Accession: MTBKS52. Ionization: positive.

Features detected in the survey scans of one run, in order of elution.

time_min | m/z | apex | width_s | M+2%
13.03 | 241.895 | 2.7e1 | 9 | -
13.04 | 286.924 | 7.1e0 | 7 | -
13.05 | 101.010 | 1.2e1 | 4 | -
13.05 | 117.960 | 1.1e1 | 5 | -
13.05 | 101.968 | 6.1e0 | 4 | -
13.05 | 342.274 | 3.0e0 | 4 | -
13.06 | 113.966 | 2.8e1 | 9 | -
13.06 | 100.968 | 3.0e0 | 4 | -
13.06 | 112.517 | 2.2e1 | 15 | -
13.06 | 149.029 | 6.6e0 | 4 | -
13.06 | 109.518 | 5.1e0 | 7 | -
13.06 | 182.190 | 4.1e0 | 5 | -
13.07 | 182.972 | 2.9e1 | 7 | -
13.07 | 128.953 | 1.2e1 | 4 | -
13.08 | 109.971 | 6.1e0 | 3 | -
13.08 | 130.009 | 5.1e0 | 4 | -
13.08 | 102.091 | 4.1e0 | 4 | -
13.09 | 164.001 | 5.0e0 | 4 | -
13.09 | 265.899 | 2.8e0 | 5 | -
13.10 | 145.963 | 1.5e1 | 5 | -
13.11 | 473.187 | 7.1e0 | 4 | -
13.11 | 462.431 | 2.0e0 | 5 | -
13.12 | 245.888 | 1.4e1 | 7 | -
13.13 | 614.476 | 4.1e0 | 3 | -
13.14 | 140.993 | 2.6e1 | 5 | -
13.14 | 165.991 | 2.1e1 | 13 | -
13.14 | 111.975 | 1.3e1 | 4 | -
13.15 | 100.960 | 8.1e0 | 9 | -
13.15 | 207.018 | 3.4e0 | 4 | -
13.16 | 575.424 | 6.1e0 | 7 | -
13.16 | 153.127 | 5.1e0 | 3 | -
13.17 | 141.993 | 3.0e1 | 5 | -
13.17 | 115.969 | 2.6e1 | 4 | -
13.17 | 101.073 | 1.4e1 | 5 | -
13.17 | 223.993 | 2.4e1 | 5 | -
13.18 | 141.965 | 2.9e1 | 2 | -
13.20 | 115.967 | 3.0e1 | 10 | -
13.20 | 110.527 | 4.1e0 | 5 | -
13.20 | 176.958 | 2.0e0 | 5 | -
13.21 | 112.974 | 9.8e0 | 4 | -
13.21 | 102.033 | 7.1e0 | 10 | -
13.22 | 110.522 | 6.1e0 | 9 | -
13.23 | 159.967 | 5.1e0 | 5 | -
13.24 | 145.961 | 2.1e1 | 3 | -
13.24 | 154.970 | 1.4e1 | 3 | -
13.25 | 182.969 | 2.8e1 | 5 | -
13.25 | 113.965 | 2.0e1 | 6 | -
13.28 | 335.268 | 4.1e0 | 5 | -
13.28 | 381.061 | 2.0e0 | 4 | -
13.28 | 337.285 | 2.4e1 | 6 | -
13.28 | 526.434 | 1.1e1 | 4 | -
13.28 | 146.977 | 1.0e1 | 2 | -
13.29 | 149.026 | 1.1e1 | 3 | -
13.30 | 337.281 | 2.4e1 | 6 | -
13.30 | 125.966 | 7.1e0 | 5 | -
13.30 | 155.967 | 4.1e0 | 2 | -
13.30 | 130.015 | 2.0e0 | 4 | -
13.31 | 141.000 | 3.5e1 | 7 | -
13.31 | 245.890 | 1.6e1 | 8 | -
13.32 | 156.996 | 8.8e0 | 4 | -
13.32 | 112.967 | 5.1e0 | 4 | -
13.32 | 509.410 | 5.1e0 | 3 | -
13.33 | 243.891 | 3.0e1 | 23 | -
13.33 | 112.522 | 2.4e1 | 10 | -
13.33 | 223.996 | 2.3e1 | 4 | -
13.33 | 505.264 | 1.7e1 | 2 | -
13.33 | 271.095 | 7.6e0 | 7 | -
13.33 | 151.986 | 4.1e0 | 3 | -
13.34 | 158.971 | 2.5e1 | 6 | -
13.34 | 101.010 | 9.0e0 | 6 | -
13.34 | 443.335 | 6.1e0 | 3 | -
13.35 | 539.199 | 2.9e1 | 7 | -
13.35 | 100.014 | 1.7e1 | 6 | -
13.35 | 466.262 | 1.7e1 | 4 | -
13.35 | 578.190 | 8.1e0 | 6 | -
13.35 | 484.270 | 6.1e0 | 4 | -
13.36 | 114.017 | 9.1e0 | 7 | -
13.36 | 130.973 | 9.1e0 | 3 | -
13.37 | 540.214 | 1.1e1 | 5 | -
13.37 | 536.191 | 8.1e0 | 3 | -
13.37 | 580.230 | 4.1e0 | 5 | -
13.38 | 312.267 | 3.5e1 | 15 | -
13.38 | 622.601 | 2.0e0 | 4 | -
13.39 | 245.884 | 1.4e1 | 3 | -
13.39 | 145.963 | 1.4e1 | 5 | -
13.39 | 304.984 | 1.3e1 | 3 | -
13.39 | 140.469 | 5.1e0 | 7 | -
13.39 | 244.883 | 4.1e0 | 3 | -
13.39 | 111.462 | 3.0e0 | 4 | -
13.39 | 115.968 | 2.8e1 | 4 | -
13.39 | 270.102 | 2.0e1 | 11 | -
13.39 | 579.193 | 4.1e0 | 2 | -
13.39 | 263.250 | 2.0e0 | 3 | -
13.40 | 113.972 | 2.1e1 | 4 | -
13.40 | 240.895 | 5.1e0 | 4 | -
13.40 | 418.240 | 4.1e0 | 4 | -
13.40 | 112.712 | 4.1e0 | 7 | -
13.40 | 306.906 | 3.0e0 | 3 | -
13.40 | 126.963 | 3.0e0 | 3 | -
13.41 | 101.012 | 8.1e0 | 5 | -
13.41 | 111.743 | 3.0e0 | 6 | -
13.42 | 290.610 | 1.3e1 | 5 | -
13.42 | 482.413 | 1.2e1 | 3 | -
13.43 | 108.965 | 4.1e0 | 4 | -
13.44 | 101.072 | 1.4e1 | 12 | -
13.44 | 256.920 | 1.0e1 | 5 | -
13.45 | 113.967 | 2.2e1 | 14 | -
13.45 | 142.991 | 1.5e1 | 6 | -
13.45 | 100.961 | 6.1e0 | 4 | -
13.45 | 113.523 | 3.0e0 | 2 | -
13.46 | 313.921 | 8.1e0 | 4 | -
13.46 | 389.815 | 4.1e0 | 5 | -
13.47 | 112.518 | 3.0e1 | 13 | -
13.47 | 122.969 | 3.0e0 | 5 | -
13.47 | 112.236 | 2.0e0 | 5 | -
13.48 | 473.233 | 4.1e0 | 3 | -
13.48 | 102.513 | 3.0e0 | 3 | -
13.49 | 124.965 | 7.1e0 | 4 | -
13.49 | 646.641 | 5.1e0 | 4 | -
13.49 | 112.077 | 4.1e0 | 6 | -
13.49 | 263.256 | 2.0e0 | 5 | -
13.50 | 312.273 | 2.6e1 | 6 | -
13.50 | 137.971 | 1.3e1 | 4 | -
13.50 | 790.597 | 5.1e0 | 3 | -
13.50 | 542.185 | 5.1e0 | 4 | -
13.50 | 467.271 | 4.1e0 | 3 | -
13.50 | 140.997 | 2.9e1 | 16 | -
13.50 | 337.277 | 1.8e1 | 5 | -
13.51 | 243.894 | 3.4e1 | 7 | -
13.52 | 114.016 | 1.1e1 | 3 | -
13.52 | 377.325 | 5.1e0 | 5 | -
13.52 | 103.955 | 5.1e0 | 7 | -
13.52 | 112.953 | 3.1e0 | 6 | -
13.52 | 231.944 | 2.0e0 | 6 | -
13.53 | 223.995 | 1.8e1 | 5 | -
13.53 | 537.744 | 2.0e0 | 4 | -
13.54 | 112.521 | 2.6e1 | 5 | -
13.54 | 101.079 | 1.2e1 | 4 | -
13.55 | 100.013 | 1.7e1 | 24 | -
13.55 | 620.586 | 3.0e0 | 6 | -
13.56 | 113.018 | 3.6e1 | 77 | -
13.56 | 302.985 | 1.6e1 | 4 | -
13.56 | 117.961 | 1.0e1 | 4 | -
13.56 | 509.287 | 5.1e0 | 5 | -
13.56 | 443.334 | 1.3e1 | 3 | -
13.56 | 746.578 | 8.1e0 | 5 | -
13.56 | 102.127 | 4.1e0 | 5 | -
13.57 | 165.990 | 1.8e1 | 3 | -
13.57 | 448.259 | 1.2e1 | 4 | -
13.57 | 144.986 | 1.2e1 | 8 | -
13.57 | 149.984 | 5.1e0 | 3 | -
13.58 | 435.256 | 7.1e0 | 6 | -
13.58 | 291.607 | 5.1e0 | 4 | -
13.59 | 465.274 | 3.7e1 | 7 | -
13.59 | 101.072 | 1.3e1 | 6 | -
13.59 | 101.014 | 1.1e1 | 5 | -
13.59 | 160.987 | 4.1e0 | 7 | -
13.60 | 101.009 | 8.1e0 | 5 | -
13.60 | 702.563 | 7.1e0 | 5 | -
13.60 | 450.410 | 6.1e0 | 4 | -
13.61 | 270.101 | 1.3e1 | 6 | -
13.61 | 161.972 | 9.1e0 | 4 | -
13.61 | 114.012 | 6.1e0 | 3 | -
13.61 | 196.000 | 5.1e0 | 5 | -
13.61 | 141.001 | 3.6e1 | 6 | -
13.61 | 145.955 | 1.9e1 | 4 | -
13.61 | 540.206 | 1.1e1 | 2 | -
13.61 | 128.952 | 1.0e1 | 6 | -
13.61 | 125.970 | 7.1e0 | 5 | -
13.61 | 166.960 | 2.0e0 | 3 | -
13.62 | 141.984 | 3.9e1 | 7 | -
13.62 | 159.979 | 5.1e0 | 8 | -
13.63 | 483.279 | 1.8e1 | 6 | -
13.63 | 146.991 | 6.1e0 | 5 | -
13.65 | 313.248 | 3.5e0 | 2 | -
13.66 | 241.886 | 2.2e1 | 4 | -
13.66 | 125.965 | 8.1e0 | 3 | -
13.66 | 927.253 | 7.1e0 | 4 | -
13.67 | 142.996 | 1.7e1 | 5 | -
13.67 | 101.511 | 1.1e1 | 14 | -
13.68 | 165.993 | 1.9e1 | 9 | -
13.68 | 422.373 | 8.1e0 | 4 | -
13.68 | 163.995 | 7.1e0 | 3 | -
13.69 | 158.968 | 2.1e1 | 3 | -
13.69 | 101.967 | 8.1e0 | 2 | -
13.69 | 203.009 | 4.1e0 | 4 | -
13.70 | 182.968 | 3.5e1 | 13 | -
13.70 | 393.807 | 4.1e0 | 3 | -
13.70 | 542.189 | 3.0e0 | 6 | -
13.71 | 140.998 | 3.5e1 | 12 | -
13.71 | 614.496 | 1.0e1 | 7 | -
13.71 | 399.310 | 7.1e0 | 2 | -
13.71 | 110.523 | 6.1e0 | 5 | -
13.71 | 113.512 | 5.1e0 | 4 | -
13.71 | 167.993 | 4.1e0 | 5 | -
13.72 | 115.967 | 2.5e1 | 16 | -
13.72 | 505.257 | 2.1e1 | 4 | -
13.72 | 113.962 | 1.2e1 | 6 | -
13.72 | 313.922 | 1.1e1 | 3 | -
13.72 | 154.969 | 1.7e1 | 4 | -
13.72 | 138.988 | 9.1e0 | 5 | -
13.73 | 270.106 | 1.5e1 | 4 | -
13.73 | 117.961 | 1.4e1 | 4 | -
13.73 | 839.589 | 1.0e1 | 4 | -
13.73 | 291.616 | 5.1e0 | 4 | -
13.73 | 424.252 | 2.0e0 | 5 | -
13.74 | 112.520 | 3.1e1 | 17 | -
13.74 | 141.958 | 2.6e1 | 6 | -
13.74 | 258.904 | 7.1e0 | 4 | -
13.74 | 172.993 | 4.1e0 | 4 | -
13.74 | 111.566 | 2.0e0 | 6 | -
13.75 | 125.962 | 6.1e0 | 4 | -
13.76 | 108.020 | 3.0e0 | 4 | -
13.78 | 101.074 | 1.7e1 | 6 | -
13.78 | 284.917 | 1.4e1 | 5 | -
13.78 | 634.666 | 4.1e0 | 5 | -
13.78 | 112.838 | 2.0e0 | 3 | -
13.78 | 553.452 | 3.0e0 | 5 | -
13.78 | 109.525 | 2.0e0 | 5 | -
13.79 | 114.020 | 1.0e1 | 4 | -
13.80 | 165.997 | 1.6e1 | 4 | -
13.80 | 125.967 | 7.1e0 | 4 | -
13.80 | 102.128 | 7.1e0 | 6 | -
13.80 | 424.372 | 5.1e0 | 4 | -
13.80 | 409.373 | 2.0e0 | 3 | -
13.81 | 100.013 | 1.6e1 | 4 | -
13.81 | 153.964 | 7.1e0 | 3 | -
13.81 | 302.992 | 5.1e0 | 4 | -
13.81 | 116.973 | 3.0e0 | 5 | -
13.81 | 484.498 | 2.0e0 | 5 | -
13.82 | 313.918 | 9.1e0 | 4 | -
13.82 | 878.683 | 2.0e0 | 7 | -
13.83 | 747.556 | 8.1e0 | 6 | -
13.83 | 496.405 | 3.0e0 | 7 | -
13.83 | 169.980 | 3.0e0 | 5 | -
13.83 | 101.008 | 1.0e1 | 8 | -
13.83 | 205.204 | 5.1e0 | 3 | -
13.84 | 113.140 | 3.0e0 | 3 | -
13.85 | 246.887 | 7.1e0 | 5 | -
13.85 | 112.089 | 2.5e0 | 6 | -
13.86 | 137.973 | 1.2e1 | 4 | -
13.86 | 185.984 | 6.1e0 | 5 | -
13.86 | 672.562 | 3.0e0 | 3 | -
13.87 | 464.436 | 4.1e0 | 6 | -
13.89 | 186.982 | 3.4e1 | 4 | -
13.89 | 263.240 | 4.1e0 | 4 | -
13.89 | 331.240 | 3.0e0 | 4 | -
13.89 | 112.517 | 2.8e1 | 4 | -
13.89 | 834.637 | 6.1e0 | 7 | -
13.89 | 102.092 | 4.1e0 | 4 | -
13.90 | 640.163 | 3.0e0 | 4 | -
13.91 | 125.977 | 9.1e0 | 3 | -
13.91 | 108.973 | 5.1e0 | 4 | -
13.92 | 102.130 | 1.0e1 | 3 | -
13.93 | 117.961 | 9.1e0 | 5 | -
13.93 | 137.969 | 9.1e0 | 4 | -
13.93 | 178.994 | 7.1e0 | 5 | -
13.93 | 355.290 | 5.1e0 | 7 | -
13.94 | 149.029 | 7.1e0 | 5 | -
13.94 | 818.647 | 4.1e0 | 4 | -
13.94 | 111.851 | 4.1e0 | 4 | -
13.94 | 186.988 | 2.6e1 | 4 | -
13.94 | 282.922 | 1.0e1 | 2 | -
13.94 | 112.966 | 9.1e0 | 3 | -
13.95 | 182.966 | 3.3e1 | 6 | -
13.95 | 113.020 | 3.0e1 | 8 | -
13.95 | 108.021 | 3.0e0 | 3 | -
13.95 | 536.522 | 3.0e0 | 4 | -
13.96 | 137.964 | 9.1e0 | 4 | -
13.96 | 313.912 | 8.1e0 | 5 | -
13.97 | 156.992 | 1.5e1 | 5 | -
13.97 | 791.598 | 4.5e0 | 6 | -
13.97 | 578.569 | 3.0e0 | 4 | -
13.97 | 355.939 | 2.0e0 | 5 | -
13.98 | 112.520 | 2.8e1 | 4 | -
13.98 | 284.917 | 2.2e1 | 3 | -
13.98 | 128.958 | 1.1e1 | 4 | -
13.98 | 257.922 | 6.1e0 | 2 | -
14.00 | 115.965 | 2.6e1 | 6 | -
14.00 | 241.889 | 2.0e1 | 4 | -
14.00 | 575.417 | 1.0e1 | 4 | -
14.00 | 506.494 | 3.0e0 | 5 | -
14.00 | 729.511 | 2.0e0 | 4 | -
14.01 | 141.985 | 3.6e1 | 4 | -
14.01 | 115.969 | 2.9e1 | 23 | -
14.01 | 141.955 | 1.9e1 | 4 | -
14.01 | 178.997 | 7.7e0 | 4 | -
14.01 | 574.539 | 4.1e0 | 7 | -
14.01 | 628.526 | 3.0e0 | 4 | -
14.02 | 639.177 | 7.1e0 | 4 | -
14.02 | 166.982 | 3.0e0 | 4 | -
14.04 | 286.917 | 1.4e1 | 6 | -
14.05 | 112.520 | 3.2e1 | 22 | -
14.05 | 101.074 | 2.0e1 | 7 | -
14.05 | 114.019 | 1.2e1 | 5 | -
14.05 | 130.968 | 4.4e0 | 7 | -
14.05 | 377.326 | 3.3e0 | 6 | -
14.05 | 634.656 | 3.0e0 | 6 | -
14.06 | 142.993 | 1.9e1 | 12 | -
14.06 | 526.435 | 1.4e1 | 3 | -
14.06 | 165.986 | 1.2e1 | 4 | -
14.07 | 751.533 | 1.2e1 | 5 | -
14.07 | 508.200 | 7.9e0 | 4 | -
14.07 | 453.456 | 2.0e0 | 3 | -
14.08 | 102.128 | 1.0e1 | 6 | -
14.08 | 101.510 | 1.0e1 | 4 | -
14.08 | 101.006 | 6.1e0 | 8 | -
14.10 | 223.991 | 2.8e1 | 6 | -
14.10 | 178.993 | 7.1e0 | 8 | -
14.10 | 113.525 | 3.0e0 | 4 | -
14.10 | 279.153 | 3.0e0 | 4 | -
14.11 | 311.267 | 1.1e1 | 4 | -
14.11 | 161.976 | 6.1e0 | 6 | -
14.11 | 101.974 | 5.5e0 | 4 | -
14.12 | 284.926 | 2.3e1 | 4 | -
14.12 | 663.486 | 8.1e0 | 4 | -
14.13 | 352.327 | 1.4e1 | 4 | -
14.13 | 286.912 | 1.0e1 | 5 | -
14.13 | 453.410 | 5.1e0 | 5 | -
14.15 | 158.965 | 1.7e1 | 5 | -
14.16 | 313.918 | 1.2e1 | 3 | -
14.16 | 256.922 | 1.2e1 | 8 | -
14.16 | 113.019 | 3.0e1 | 20 | -
14.16 | 100.015 | 2.1e1 | 10 | -
14.16 | 241.892 | 1.9e1 | 11 | -
14.17 | 101.505 | 1.1e1 | 7 | -
14.17 | 288.906 | 1.0e1 | 4 | -
14.17 | 101.963 | 4.1e0 | 5 | -
14.18 | 703.559 | 6.1e0 | 5 | -
14.19 | 311.260 | 1.3e1 | 3 | -
14.19 | 752.541 | 4.7e0 | 4 | -
14.20 | 447.259 | 3.2e1 | 4 | -
14.20 | 101.074 | 2.0e1 | 3 | -
14.20 | 570.454 | 1.2e1 | 6 | -
14.21 | 101.512 | 1.3e1 | 5 | -
14.21 | 531.397 | 1.0e1 | 5 | -
14.22 | 128.960 | 9.1e0 | 4 | -
14.23 | 145.959 | 2.2e1 | 5 | -
14.24 | 101.013 | 8.5e0 | 5 | -
14.26 | 182.969 | 3.7e1 | 9 | -
14.26 | 466.280 | 2.1e1 | 5 | -
14.26 | 101.011 | 1.1e1 | 7 | -
14.27 | 165.996 | 1.9e1 | 3 | -
14.27 | 100.011 | 1.3e1 | 5 | -
14.27 | 575.418 | 9.1e0 | 4 | -
14.27 | 247.885 | 8.1e0 | 3 | -
14.27 | 185.996 | 7.1e0 | 3 | -
14.27 | 640.172 | 5.1e0 | 5 | -
14.28 | 539.201 | 2.6e1 | 7 | -
14.28 | 524.526 | 5.1e0 | 5 | -
14.29 | 245.888 | 2.7e1 | 6 | -
14.30 | 566.569 | 8.1e0 | 3 | -
14.31 | 505.254 | 2.0e1 | 3 | -
14.31 | 117.961 | 9.1e0 | 3 | -
14.32 | 483.287 | 9.1e0 | 6 | -
14.32 | 311.262 | 2.4e1 | 7 | -
14.32 | 270.101 | 2.2e1 | 5 | -
14.32 | 378.380 | 6.7e0 | 6 | -
14.33 | 284.918 | 2.7e1 | 7 | -
14.33 | 311.269 | 1.7e1 | 4 | -
14.34 | 147.959 | 9.1e0 | 8 | -
14.35 | 186.985 | 3.3e1 | 5 | -
14.35 | 100.015 | 1.8e1 | 13 | -
14.35 | 256.926 | 1.2e1 | 5 | -
14.35 | 101.965 | 7.1e0 | 4 | -
14.36 | 115.966 | 2.4e1 | 15 | -
14.36 | 114.017 | 1.1e1 | 6 | -
14.37 | 101.014 | 8.1e0 | 3 | -
14.38 | 466.274 | 1.5e1 | 7 | -
14.38 | 137.966 | 1.0e1 | 27 | -
14.38 | 101.510 | 1.1e1 | 5 | -
14.38 | 506.502 | 7.5e0 | 4 | -
14.39 | 270.108 | 2.2e1 | 3 | -
14.39 | 506.477 | 8.1e0 | 4 | -
14.40 | 182.192 | 8.1e0 | 3 | -
14.40 | 438.373 | 8.1e0 | 6 | -
14.41 | 110.968 | 7.1e0 | 2 | -
14.41 | 408.388 | 6.7e0 | 3 | -
14.42 | 102.133 | 1.1e1 | 17 | -
14.42 | 646.625 | 3.0e0 | 5 | -
14.43 | 182.973 | 3.5e1 | 3 | -
14.43 | 256.922 | 1.4e1 | 3 | -
14.43 | 452.421 | 1.1e1 | 5 | -
14.44 | 223.993 | 1.9e1 | 4 | -
14.44 | 110.023 | 1.8e1 | 4 | -
14.45 | 141.959 | 2.1e1 | 6 | -
14.45 | 245.885 | 2.0e1 | 4 | -
14.45 | 608.614 | 9.7e0 | 4 | -
14.45 | 103.958 | 5.1e0 | 3 | -
14.46 | 158.969 | 1.4e1 | 4 | -
14.46 | 114.016 | 1.4e1 | 10 | -
14.46 | 352.324 | 7.1e0 | 2 | -
14.46 | 100.962 | 6.9e0 | 3 | -
14.47 | 101.077 | 2.0e1 | 5 | -
14.47 | 541.202 | 1.1e1 | 4 | -
14.49 | 101.973 | 9.1e0 | 4 | -
14.49 | 114.020 | 7.1e0 | 6 | -
14.49 | 623.648 | 7.1e0 | 4 | -
14.49 | 102.093 | 5.1e0 | 6 | -
14.49 | 100.015 | 1.9e1 | 5 | -
